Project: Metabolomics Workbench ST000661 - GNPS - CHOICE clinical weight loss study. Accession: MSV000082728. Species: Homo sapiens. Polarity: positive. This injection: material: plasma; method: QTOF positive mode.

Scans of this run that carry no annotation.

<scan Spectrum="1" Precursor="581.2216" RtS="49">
<productMz>195.036 116.968 295.106 537.253 297.125 463.219</productMz>
<rel_int>100 12 8 6 5 4</rel_int>
</scan>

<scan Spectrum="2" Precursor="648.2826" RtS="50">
<productMz>648.280 59.063 184.076 59.077 575.152 547.202 195.034</productMz>
<rel_int>100 5 2 2 1 1 1</rel_int>
</scan>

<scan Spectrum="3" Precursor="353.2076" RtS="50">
<productMz>353.206 232.986 293.004 270.117 148.888 127.090 250.991 119.051 195.037 252.145</productMz>
<rel_int>100 39 32 8 8 7 6 4 3 2</rel_int>
</scan>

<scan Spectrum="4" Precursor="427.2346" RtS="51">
<productMz>427.234 59.063 232.988 59.071 195.030</productMz>
<rel_int>100 47 34 16 3</rel_int>
</scan>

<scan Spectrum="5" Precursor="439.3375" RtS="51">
<productMz>421.333 403.315 403.334 375.320 59.064 339.120 149.022</productMz>
<rel_int>100 60 40 39 15 9 6</rel_int>
</scan>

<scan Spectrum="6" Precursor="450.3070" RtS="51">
<productMz>450.305 394.093 337.026 338.025 433.157 405.158 393.090 414.336 409.170 409.187</productMz>
<rel_int>100 91 31 28 26 22 15 13 9 9</rel_int>
</scan>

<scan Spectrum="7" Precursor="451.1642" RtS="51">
<productMz>451.164 395.100 331.131 387.194 433.155 377.090 175.015 165.031 231.078 275.067</productMz>
<rel_int>100 24 24 16 14 10 9 5 4 3</rel_int>
</scan>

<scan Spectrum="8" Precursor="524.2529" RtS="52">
<productMz>451.165 395.102 331.130 433.154 387.193 524.255 377.090 507.230</productMz>
<rel_int>100 15 15 10 9 9 7 6</rel_int>
</scan>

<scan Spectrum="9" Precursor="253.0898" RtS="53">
<productMz>195.036 116.969 59.064 253.090 134.979 152.990 88.939 114.954</productMz>
<rel_int>100 83 47 12 6 5 4 4</rel_int>
</scan>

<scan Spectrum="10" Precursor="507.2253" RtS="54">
<productMz>451.167 331.130 395.100 195.037 387.194 377.090 433.152 489.115 116.968 451.192</productMz>
<rel_int>100 52 22 21 19 17 17 8 7 5</rel_int>
</scan>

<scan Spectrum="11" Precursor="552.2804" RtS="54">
<productMz>451.163 552.280 395.102 433.154 496.220 331.128 387.189 377.092</productMz>
<rel_int>100 67 16 11 8 7 6 5</rel_int>
</scan>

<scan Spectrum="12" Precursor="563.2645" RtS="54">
<productMz>195.036 563.263 116.968 59.065 371.048 369.034</productMz>
<rel_int>100 58 22 12 7 7</rel_int>
</scan>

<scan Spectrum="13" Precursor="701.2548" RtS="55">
<productMz>701.254 195.036 645.191 451.161 116.969</productMz>
<rel_int>100 59 12 10 5</rel_int>
</scan>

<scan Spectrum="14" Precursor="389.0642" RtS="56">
<productMz>195.036 116.969 371.055 134.979 389.064</productMz>
<rel_int>100 38 16 5 4</rel_int>
</scan>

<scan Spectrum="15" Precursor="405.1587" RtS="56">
<productMz>349.097 405.157 293.033 175.017 116.971 227.049 195.042 349.127 195.032</productMz>
<rel_int>100 62 28 26 9 9 7 6 5</rel_int>
</scan>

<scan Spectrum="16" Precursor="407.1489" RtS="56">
<productMz>351.094 295.031 351.121 175.013 195.038 350.100 303.024 347.025 295.062 227.054</productMz>
<rel_int>100 58 21 18 14 11 10 5 5 4</rel_int>
</scan>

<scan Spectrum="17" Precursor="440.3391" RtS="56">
<productMz>440.337 339.206 386.315 67.056 422.334 180.985 355.109 198.985 339.227 358.350</productMz>
<rel_int>100 17 12 10 9 9 9 9 8 6</rel_int>
</scan>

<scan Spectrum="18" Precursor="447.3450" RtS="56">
<productMz>429.332 411.328 353.193 195.034 393.308 116.967 429.006 429.021 429.039 365.139</productMz>
<rel_int>100 86 76 42 34 32 26 26 26 24</rel_int>
</scan>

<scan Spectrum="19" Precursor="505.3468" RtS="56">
<productMz>449.149 444.987 310.239 393.085 283.190 443.318</productMz>
<rel_int>100 48 27 24 10 6</rel_int>
</scan>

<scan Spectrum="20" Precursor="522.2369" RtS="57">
<productMz>449.152 393.089 260.991 522.235 337.028 505.204 505.228</productMz>
<rel_int>100 64 18 13 12 5 5</rel_int>
</scan>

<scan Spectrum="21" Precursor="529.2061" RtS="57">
<productMz>473.148 529.206 409.173</productMz>
<rel_int>100 36 25</rel_int>
</scan>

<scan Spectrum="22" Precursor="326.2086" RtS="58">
<productMz>326.207 165.054 309.233 197.081 268.165 123.050 132.110 221.114 238.153 59.053</productMz>
<rel_int>100 20 13 13 9 8 6 5 4 3</rel_int>
</scan>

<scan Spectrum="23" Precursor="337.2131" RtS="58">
<productMz>337.213 216.948 319.226 319.271 174.923 214.955 195.033 319.297 203.106 277.027</productMz>
<rel_int>100 11 10 9 9 8 7 7 6 2</rel_int>
</scan>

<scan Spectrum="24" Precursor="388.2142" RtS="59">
<productMz>371.201 388.216 315.137 175.016 231.077 371.221 195.035 196.042 259.070 325.202</productMz>
<rel_int>100 85 81 30 25 24 14 10 9 7</rel_int>
</scan>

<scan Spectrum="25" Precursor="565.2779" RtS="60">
<productMz>371.054 565.280 195.036 329.009 509.220 59.065 116.969</productMz>
<rel_int>100 67 35 14 8 8 6</rel_int>
</scan>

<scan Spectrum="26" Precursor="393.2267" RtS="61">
<productMz>376.260 149.023 292.199 393.222 302.185 219.178 357.282 167.051</productMz>
<rel_int>100 16 7 6 6 6 6 5</rel_int>
</scan>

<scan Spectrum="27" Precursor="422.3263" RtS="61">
<productMz>422.325 349.097 405.158 293.035 175.014 377.257 380.163 123.115 321.122</productMz>
<rel_int>100 53 40 15 8 5 5 3 2</rel_int>
</scan>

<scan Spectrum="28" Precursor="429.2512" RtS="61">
<productMz>429.255 371.051 195.036 59.064 234.999 116.974 371.065 59.073 157.003 235.066</productMz>
<rel_int>100 58 35 34 31 22 11 11 11 9</rel_int>
</scan>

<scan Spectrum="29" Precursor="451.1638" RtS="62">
<productMz>451.162 395.102 331.129 377.096 433.152 175.014 390.971 321.032 165.033 387.194</productMz>
<rel_int>100 71 46 29 21 15 15 10 9 8</rel_int>
</scan>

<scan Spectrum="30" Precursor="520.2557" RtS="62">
<productMz>503.229 217.098 447.171 185.081</productMz>
<rel_int>100 15 12 5</rel_int>
</scan>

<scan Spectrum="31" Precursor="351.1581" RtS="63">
<productMz>277.086 193.064 259.074 203.086 233.058 351.160 221.096 231.079 202.077 295.093</productMz>
<rel_int>100 65 28 14 13 13 11 8 7 7</rel_int>
</scan>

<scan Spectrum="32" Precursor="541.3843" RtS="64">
<productMz>541.383 425.110 481.175 482.244 523.396 481.236 481.061 195.044 437.183 481.149</productMz>
<rel_int>100 10 10 8 6 4 2 2 2 1</rel_int>
</scan>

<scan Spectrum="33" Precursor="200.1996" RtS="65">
<productMz>98.977 200.201 140.000 54.989</productMz>
<rel_int>100 30 13 13</rel_int>
</scan>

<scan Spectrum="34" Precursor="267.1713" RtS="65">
<productMz>98.985 267.172 155.047 211.109</productMz>
<rel_int>100 30 27 17</rel_int>
</scan>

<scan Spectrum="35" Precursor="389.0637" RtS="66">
<productMz>195.036 116.969 371.054 389.064 134.979</productMz>
<rel_int>100 33 14 5 4</rel_int>
</scan>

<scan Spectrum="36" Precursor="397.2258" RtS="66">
<productMz>397.223 337.200 149.021 59.064 195.037 116.971 277.031 195.048 150.029 59.083</productMz>
<rel_int>100 41 39 28 23 20 12 10 6 6</rel_int>
</scan>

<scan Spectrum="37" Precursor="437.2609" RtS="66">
<productMz>377.127 437.266 396.119 261.047 217.054 59.063</productMz>
<rel_int>100 46 25 23 19 5</rel_int>
</scan>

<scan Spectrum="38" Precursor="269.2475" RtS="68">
<productMz>269.250 209.119 98.987 227.130 223.981 100.990 135.114 59.064 157.050 251.198</productMz>
<rel_int>100 83 63 42 38 35 23 23 22 21</rel_int>
</scan>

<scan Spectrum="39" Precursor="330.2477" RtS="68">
<productMz>91.055 313.218 149.022 289.154 239.072 313.151 313.131 151.114 193.122</productMz>
<rel_int>100 97 62 52 43 42 21 19 11</rel_int>
</scan>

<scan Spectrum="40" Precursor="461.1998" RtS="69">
<productMz>195.035 116.970</productMz>
<rel_int>100 14</rel_int>
</scan>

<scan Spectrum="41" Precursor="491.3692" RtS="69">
<productMz>491.370 473.370 455.347 473.347 431.190 367.299 473.283 195.035 432.218 131.085</productMz>
<rel_int>100 18 18 13 10 9 5 5 5 3</rel_int>
</scan>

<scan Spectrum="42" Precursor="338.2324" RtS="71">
<productMz>338.232 60.083 59.067 144.114 195.033 237.142 321.187 149.026</productMz>
<rel_int>100 32 24 16 15 13 10 3</rel_int>
</scan>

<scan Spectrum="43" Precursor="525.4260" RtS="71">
<productMz>184.073 125.001 360.239 59.060</productMz>
<rel_int>100 17 13 8</rel_int>
</scan>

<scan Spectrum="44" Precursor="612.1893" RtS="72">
<productMz>595.158 612.188 335.179 223.051 279.112 483.028 539.099</productMz>
<rel_int>100 53 23 18 15 8 6</rel_int>
</scan>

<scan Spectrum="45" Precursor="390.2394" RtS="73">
<productMz>196.040 195.036 116.968 390.239 372.057 117.972 306.180 134.979 152.989 135.986</productMz>
<rel_int>100 88 57 33 30 14 8 7 7 5</rel_int>
</scan>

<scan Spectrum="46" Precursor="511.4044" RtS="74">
<productMz>476.387 511.397 493.390 458.367 451.169 390.968 494.394 59.063 440.362 395.107</productMz>
<rel_int>100 94 84 60 43 36 18 17 13 12</rel_int>
</scan>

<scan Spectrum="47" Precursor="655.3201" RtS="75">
<productMz>655.315 599.256 595.164 543.200 369.183 543.174 539.093 451.151 313.123 335.182</productMz>
<rel_int>100 31 28 18 9 7 6 6 5 4</rel_int>
</scan>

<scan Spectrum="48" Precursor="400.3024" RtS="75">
<productMz>300.172 271.153 299.161 383.216 83.101 243.112 383.274 383.289 382.312 247.146</productMz>
<rel_int>100 82 73 30 28 24 23 23 23 18</rel_int>
</scan>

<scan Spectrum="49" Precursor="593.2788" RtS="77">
<productMz>195.037 593.272 533.277 399.239 116.974 574.307 534.258 533.238 368.199 298.953</productMz>
<rel_int>100 32 26 25 18 18 17 17 14 13</rel_int>
</scan>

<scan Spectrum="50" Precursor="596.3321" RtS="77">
<productMz>596.333 184.074 594.428</productMz>
<rel_int>100 44 2</rel_int>
</scan>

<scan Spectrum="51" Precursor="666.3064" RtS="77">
<productMz>666.306 606.292 550.260 367.199 547.204 503.180 501.246 423.216 104.107 184.077</productMz>
<rel_int>100 36 22 15 13 6 5 4 2 2</rel_int>
</scan>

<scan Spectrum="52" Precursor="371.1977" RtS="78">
<productMz>371.199 195.036 159.020 116.969 215.085 329.007 268.951 310.996 329.025 147.120</productMz>
<rel_int>100 31 27 21 14 10 8 8 7 5</rel_int>
</scan>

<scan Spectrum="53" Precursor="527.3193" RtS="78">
<productMz>386.274 509.285 468.286 385.275 355.288 131.084 130.073 386.295 62.064 169.097</productMz>
<rel_int>100 72 31 14 13 11 9 9 7 6</rel_int>
</scan>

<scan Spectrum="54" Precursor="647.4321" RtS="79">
<productMz>647.440 587.260 104.107 550.312 586.195 558.288 551.318</productMz>
<rel_int>100 18 17 7 6 5 5</rel_int>
</scan>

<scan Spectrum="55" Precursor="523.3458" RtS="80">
<productMz>523.348 184.073 505.339 185.077 186.078 125.000 502.324 104.109 105.109 86.098</productMz>
<rel_int>100 27 11 7 7 4 4 3 2 2</rel_int>
</scan>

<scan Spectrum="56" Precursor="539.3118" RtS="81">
<productMz>539.312 502.327 104.108 455.181 319.194 509.777 286.945 443.181 240.102 537.612</productMz>
<rel_int>100 16 12 8 5 4 3 3 2 2</rel_int>
</scan>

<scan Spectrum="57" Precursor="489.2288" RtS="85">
<productMz>489.229 59.066 429.166 429.015 341.134</productMz>
<rel_int>100 57 11 4 2</rel_int>
</scan>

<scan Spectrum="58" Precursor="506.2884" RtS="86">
<productMz>365.270 506.290 184.073 455.193</productMz>
<rel_int>100 53 17 7</rel_int>
</scan>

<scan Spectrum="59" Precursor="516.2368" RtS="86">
<productMz>455.185 475.166 473.197 457.224 399.160 317.180 192.957 319.191</productMz>
<rel_int>100 38 15 8 7 7 7 5</rel_int>
</scan>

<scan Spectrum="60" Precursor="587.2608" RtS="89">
<productMz>587.267 542.206 195.037 393.037 223.049</productMz>
<rel_int>100 93 13 7 4</rel_int>
</scan>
